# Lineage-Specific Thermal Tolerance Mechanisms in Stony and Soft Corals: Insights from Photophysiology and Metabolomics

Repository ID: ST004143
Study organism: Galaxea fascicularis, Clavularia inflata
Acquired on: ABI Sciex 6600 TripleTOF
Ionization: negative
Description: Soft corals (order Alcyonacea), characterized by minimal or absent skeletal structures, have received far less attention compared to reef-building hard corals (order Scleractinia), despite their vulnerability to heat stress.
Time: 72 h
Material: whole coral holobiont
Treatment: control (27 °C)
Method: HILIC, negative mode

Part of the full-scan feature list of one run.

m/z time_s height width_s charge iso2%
259.920 605 2.7e3 17 - -
259.919 608 2.6e3 3 - -
316.885 609 2.3e3 11 - -
440.869 610 4.3e3 21 - -
316.890 610 2.6e3 4 - -
339.926 614 1.6e4 51 1 -
380.904 614 4.6e3 19 1 -
343.896 614 3.5e3 11 1 12
259.921 614 3.2e3 7 - -
357.936 614 3.1e3 3 1 22
260.918 614 2.3e3 18 - -
257.924 618 4.6e3 37 - -
341.925 618 2.2e3 15 - -
362.894 618 2.2e3 6 - -
343.897 619 3.6e3 20 - -
318.889 619 2.5e3 19 - -
258.920 621 1.7e4 55 - -
249.757 621 5.3e3 17 - -
338.929 621 3.8e3 9 - -
280.902 621 2.5e3 18 1 -
232.924 623 2.8e3 19 - -
198.953 628 2.3e3 25 - -
373.102 629 3.1e3 19 - -
337.902 638 2.2e3 10 - -
249.758 639 4.6e3 5 - -
60.993 640 1.3e4 59 - -
188.938 640 2.2e3 21 - -
249.758 643 3.2e3 12 - -
96.960 644 1.2e4 2 - -
284.266 666 3.3e3 33 - -
249.758 666 2.9e3 2 - -
293.175 670 2.3e3 5 - -
316.889 673 5.4e3 19 - -
234.156 674 2.3e3 5 - -
96.960 676 7.3e3 1 - -
249.758 678 2.8e3 7 - -
239.061 682 2.2e3 16 - -
249.758 690 2.5e3 5 - -
96.960 691 4.9e3 1 - -
281.247 694 2.4e3 5 - -
373.102 697 2.6e3 4 - -
304.808 709 2.2e3 3 - -
